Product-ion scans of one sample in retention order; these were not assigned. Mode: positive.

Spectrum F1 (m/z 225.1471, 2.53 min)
123.0803 100
225.1476 98
177.9828 90
181.0806 87
178.0889 85
209.1548 85
182.0797 84
149.0959 77
161.1287 77
91.0530 70
209.0722 69
181.0431 64
90.9772 61
136.9431 48
127.1113 41
112.0411 10

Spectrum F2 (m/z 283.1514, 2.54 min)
283.1526 100
267.1821 43
149.1007 34
247.1385 31
158.9960 30
159.1188 29
121.1012 28
268.0722 28
255.0237 25
224.1256 24
165.0893 23
239.1577 23
90.8843 23
265.1346 23
99.0420 22
134.9982 22
113.0597 22
260.0258 22
251.0867 22
199.0683 21
218.8889 21
281.1329 21
205.1215 20
248.2063 19
157.0618 19
155.0997 18
241.0120 18
267.2266 18
237.0596 17
248.1343 17
229.1172 17
248.8990 13
223.1327 10
206.1278 9
224.2149 7

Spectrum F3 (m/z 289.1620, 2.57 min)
289.1617 100
149.0910 22
227.0667 17
271.1583 17
253.1383 16
238.0124 16
164.1150 14
137.0594 14
168.1016 14
256.1233 14
254.0532 14
99.0796 14
107.0685 12
111.0459 12
201.1577 12
262.0750 11
189.1291 11
261.0173 11
229.1383 9
163.0802 9
246.1686 9
185.1939 7
271.1143 7
133.1086 6

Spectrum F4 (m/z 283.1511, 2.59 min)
283.1498 100
267.1763 36
265.1428 31
209.0866 27
252.0893 24
281.1229 24
206.9992 23
210.0190 22
251.0865 22
149.0619 21
151.0246 21
225.7714 21
245.1154 20
115.0789 20
165.0791 20
267.2689 19
217.1189 18
206.0650 17
171.1125 17
177.0002 17
204.1518 16
253.9486 16
187.1142 16
224.1167 16
267.1559 16
180.1402 15
193.1113 13
131.0888 11
266.1812 10
176.0811 10
253.2996 10
265.2448 8
203.0087 7
219.0565 5
264.1516 5
139.1151 5

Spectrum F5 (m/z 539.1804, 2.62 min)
539.1834 100
181.0477 42
391.0212 41
301.1287 33
175.0301 32
392.1345 31
241.1404 30
225.0968 28
209.0722 28
213.0113 28
199.0515 27
233.1064 26
207.1022 25
259.0938 24
359.1576 24
265.1476 24
351.1778 24
297.0718 23
310.1716 23
387.1470 23
271.0914 22
279.1100 22
281.1436 22
297.1660 22
503.1195 22
221.0914 22
391.8196 22
259.1514 21
323.1357 21
376.1028 20
537.2190 20
269.1376 20
373.1862 20
528.5139 20
294.0984 19
107.0561 18

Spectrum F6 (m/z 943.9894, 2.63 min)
483.1813 100
943.9846 56
177.0928 52
222.1716 50
146.8470 41
536.1323 41
420.1869 40
668.0407 40
391.1785 39
280.0873 38
366.1421 38
451.9891 38
521.1273 37
427.1880 36
609.1841 36
941.4109 35
642.0682 35
255.0999 33
414.1371 32
563.0108 32
693.1248 32
331.1502 31
418.2088 31
579.1798 31
457.2279 31
259.0778 30
852.2175 30
144.0683 28
857.4252 28
230.0721 28
581.1091 28
677.1557 28
732.8846 28
497.8895 26
567.1552 26
889.1824 26

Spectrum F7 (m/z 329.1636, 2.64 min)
107.0508 100
269.1353 63
173.1207 55
257.1201 50
237.0902 44
173.0597 42
177.0638 41
311.2128 39
235.0804 38
187.9772 37
149.0585 37
233.1073 37
312.0546 37
228.1614 35
183.0279 35
195.1304 33
267.0480 33
215.1023 33
312.1880 33
211.0719 32
215.0676 32
234.0635 31
249.1782 31
100.9544 30
247.0821 29
295.1835 29
131.0456 29
162.0613 29
185.0560 29
209.0522 28
151.8049 27
203.0683 27
229.0631 27
308.1304 27
271.1045 24
295.1289 24

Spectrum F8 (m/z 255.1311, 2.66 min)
195.0985 100
135.0837 51
236.0262 49
125.1244 47
163.0751 41
98.0573 39
240.1549 39
214.1007 37
200.0315 36
147.0784 36
219.1389 34
122.9921 32
237.0749 32
195.1387 31
214.9305 31
133.0856 30
100.1192 28
237.1116 25
85.0987 24
239.1578 21
113.1401 9

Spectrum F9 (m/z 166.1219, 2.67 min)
166.1222 100
87.0389 51
125.0955 45
136.0396 42
151.0942 42
149.0279 41
107.0520 38
144.0683 36
149.0910 36
131.0706 35
121.0619 27

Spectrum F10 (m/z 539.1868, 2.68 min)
539.1902 100
175.0325 37
154.1209 29
201.0884 29
503.0838 29
205.1272 28
203.0739 26
447.2763 25
205.1016 24
497.1002 24
133.9884 23
255.1366 23
145.0123 22
280.1339 21
500.9147 21
98.0592 21
343.0962 21
343.1256 21
227.1655 21
247.9277 20
285.1033 20
307.1087 20
536.2795 20
163.0548 19
204.1234 19
269.1311 19
375.1088 19
498.4973 19
195.1026 19
367.9969 19
303.1086 18
386.0878 18
507.5033 18
166.0895 17
238.9825 17
278.1046 17

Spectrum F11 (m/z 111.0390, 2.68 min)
98.5126 100
99.0124 70
105.5190 58
96.6548 54
107.5132 43
100.0277 37

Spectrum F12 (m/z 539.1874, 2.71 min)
539.1847 100
181.0538 36
507.5213 36
321.1199 33
528.2809 33
279.1499 32
522.3123 32
366.1815 32
526.9978 31
480.3699 30
465.7732 29
115.1279 29
325.1055 29
266.0516 28
344.1169 28
307.1122 28
252.1146 27
439.9659 27
267.1626 26
521.1408 25
147.1097 24
163.0751 24
280.0773 24
297.0719 24
389.1210 24
97.0304 24
199.0683 24
219.0948 24
221.1180 24
379.1469 24
498.4840 24
137.0548 23
249.0966 23
327.1685 23
345.1835 23
134.0069 23

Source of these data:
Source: Homo sapiens
Instrument: maXis
Study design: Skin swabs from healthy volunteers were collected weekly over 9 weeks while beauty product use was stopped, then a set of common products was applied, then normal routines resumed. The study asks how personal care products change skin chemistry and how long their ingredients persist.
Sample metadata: material: skin swab, Foot; clinical group: healthy; method: C18 positive ESI, maXis Q-TOF; treatment: personal products resumed; time: week 8
Project: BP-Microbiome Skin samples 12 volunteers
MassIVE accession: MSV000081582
